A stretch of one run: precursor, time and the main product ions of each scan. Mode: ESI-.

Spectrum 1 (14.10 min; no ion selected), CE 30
idx	Ion m/z	rel. int.
1	59.013	1.000
2	329.230	0.700
3	213.149	0.625
4	112.988	0.450
5	157.124	0.300
6	130.942	0.257
7	281.127	0.236
8	78.956	0.225
9	96.970	0.225
10	100.933	0.200
11	141.014	0.188
12	110.073	0.175
13	129.096	0.175
14	128.041	0.158
15	154.061	0.150
16	197.156	0.150
17	247.134	0.150
18	334.212	0.150
19	184.176	0.125
20	214.163	0.125
21	239.168	0.125
22	241.199	0.125

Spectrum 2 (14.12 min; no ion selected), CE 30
idx	Ion m/z	rel. int.
1	59.014	1.000
2	157.118	0.951
3	329.232	0.929
4	112.985	0.893
5	213.149	0.821
6	449.147	0.821
7	130.945	0.500
8	78.961	0.464
9	128.031	0.464
10	197.155	0.464
11	334.208	0.464
12	100.932	0.393
13	247.131	0.393
14	110.071	0.357
15	154.059	0.322
16	385.191	0.307
17	330.237	0.286
18	450.145	0.286
19	89.027	0.280
20	68.994	0.250
21	343.239	0.250
22	223.020	0.214

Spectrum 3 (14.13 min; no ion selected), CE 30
idx	Ion m/z	rel. int.
1	59.015	1.000
2	112.984	0.923
3	157.120	0.923
4	449.151	0.737
5	329.239	0.732
6	130.944	0.573
7	197.158	0.478
8	100.936	0.450
9	418.314	0.414
10	128.035	0.375
11	334.218	0.338
12	110.072	0.318
13	154.061	0.318
14	78.963	0.318
15	102.050	0.255
16	96.966	0.238
17	227.187	0.231
18	282.229	0.223
19	213.148	0.223
20	335.227	0.223
21	450.157	0.223
22	484.280	0.223

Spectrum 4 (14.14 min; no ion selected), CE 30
idx	Ion m/z	rel. int.
1	128.035	1.000
2	59.014	0.912
3	112.985	0.794
4	329.234	0.706
5	130.939	0.559
6	96.960	0.472
7	100.934	0.441
8	157.125	0.441
9	197.152	0.412
10	449.155	0.412
11	326.201	0.323
12	334.215	0.323
13	78.963	0.294
14	102.054	0.294
15	330.232	0.294
16	154.069	0.291
17	282.211	0.269
18	110.071	0.235
19	379.220	0.235
20	73.032	0.206
21	418.329	0.206
22	141.018	0.177

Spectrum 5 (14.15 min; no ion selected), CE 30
idx	Ion m/z	rel. int.
1	112.984	1.000
2	130.946	1.000
3	59.014	0.941
4	100.933	0.828
5	368.981	0.596
6	449.145	0.488
7	168.989	0.448
8	128.029	0.428
9	102.057	0.425
10	96.966	0.379
11	197.149	0.345
12	331.195	0.345
13	127.004	0.310
14	326.185	0.310
15	110.074	0.300
16	157.120	0.272
17	379.226	0.244
18	262.133	0.241
19	311.213	0.241
20	329.241	0.241
21	450.156	0.241
22	102.955	0.223

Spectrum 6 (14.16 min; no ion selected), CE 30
idx	Ion m/z	rel. int.
1	59.014	1.000
2	329.235	0.617
3	449.157	0.574
4	130.940	0.510
5	112.986	0.404
6	168.990	0.404
7	96.964	0.383
8	459.203	0.340
9	128.035	0.298
10	371.243	0.298
11	447.135	0.298
12	102.955	0.277
13	473.201	0.277
14	197.151	0.255
15	141.016	0.242
16	100.937	0.234
17	311.236	0.234
18	78.961	0.205
19	368.979	0.192
20	450.150	0.192
21	451.168	0.170
22	102.055	0.149

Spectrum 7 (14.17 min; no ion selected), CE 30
idx	Ion m/z	rel. int.
1	329.232	1.000
2	449.162	0.936
3	277.148	0.700
4	59.013	0.581
5	371.242	0.452
6	134.033	0.371
7	112.986	0.355
8	130.946	0.339
9	311.216	0.242
10	278.149	0.218
11	78.957	0.199
12	168.989	0.194
13	330.238	0.174
14	100.932	0.161
15	128.035	0.161
16	233.145	0.161
17	450.178	0.161
18	473.218	0.161
19	141.019	0.145
20	368.982	0.145
21	372.246	0.145
22	451.174	0.145

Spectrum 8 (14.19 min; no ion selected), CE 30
idx	Ion m/z	rel. int.
1	329.234	1.000
2	449.155	0.625
3	277.146	0.487
4	371.242	0.481
5	59.014	0.473
6	130.944	0.361
7	134.039	0.333
8	100.938	0.266
9	78.958	0.264
10	112.988	0.264
11	311.222	0.250
12	330.234	0.181
13	128.035	0.139
14	450.161	0.139
15	168.983	0.137
16	102.056	0.134
17	127.115	0.129
18	459.222	0.125
19	372.247	0.125
20	447.132	0.123
21	73.033	0.097
22	89.026	0.097

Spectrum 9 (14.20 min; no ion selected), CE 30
idx	Ion m/z	rel. int.
1	329.232	1.000
2	59.013	0.471
3	371.241	0.397
4	130.947	0.368
5	277.155	0.327
6	112.983	0.309
7	311.219	0.294
8	449.159	0.265
9	100.934	0.235
10	73.029	0.191
11	134.042	0.191
12	102.958	0.162
13	330.239	0.162
14	121.028	0.162
15	141.015	0.147
16	372.257	0.147
17	78.956	0.142
18	397.129	0.132
19	248.982	0.118
20	395.256	0.118
21	127.001	0.114
22	282.209	0.107

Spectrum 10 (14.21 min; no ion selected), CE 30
idx	Ion m/z	rel. int.
1	329.232	1.000
2	100.934	0.475
3	59.013	0.458
4	130.942	0.458
5	277.165	0.346
6	73.027	0.339
7	112.984	0.339
8	397.110	0.298
9	330.236	0.294
10	229.007	0.271
11	371.228	0.244
12	449.153	0.240
13	311.223	0.237
14	168.987	0.169
15	282.212	0.169
16	141.014	0.144
17	78.958	0.136
18	102.056	0.119
19	96.965	0.110
20	293.213	0.110
21	243.186	0.105
22	269.228	0.102

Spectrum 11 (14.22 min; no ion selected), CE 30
idx	Ion m/z	rel. int.
1	128.034	1.000
2	199.168	0.671
3	102.056	0.568
4	329.230	0.449
5	59.014	0.426
6	100.934	0.426
7	328.210	0.383
8	397.116	0.343
9	130.947	0.308
10	73.027	0.296
11	350.198	0.248
12	311.221	0.225
13	112.984	0.189
14	229.005	0.189
15	278.114	0.189
16	240.231	0.142
17	284.226	0.142
18	282.206	0.118
19	398.109	0.118
20	78.956	0.106
21	129.047	0.106
22	269.201	0.096

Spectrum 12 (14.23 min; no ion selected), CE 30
idx	Ion m/z	rel. int.
1	328.213	1.000
2	128.035	0.781
3	199.169	0.652
4	102.055	0.433
5	284.222	0.205
6	329.217	0.198
7	240.233	0.164
8	146.046	0.118
9	200.175	0.101
10	310.201	0.101
11	350.192	0.093
12	198.186	0.073
13	129.035	0.062
14	352.213	0.057
15	285.224	0.055
16	657.429	0.045
17	330.221	0.043
18	266.214	0.041
19	103.058	0.028
20	241.233	0.027
21	59.013	0.027
22	238.223	0.024

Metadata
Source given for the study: Drosophila melanogaster
Acquired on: Waters Xevo QTofMS
Sample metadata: genotype: wild-type; strain: w1118; organism: Drosophila melanogaster; age: 7 days; sex: male
Project: Metabolomic analysis of lipt2 mutants in drosophila melanogaster
Repository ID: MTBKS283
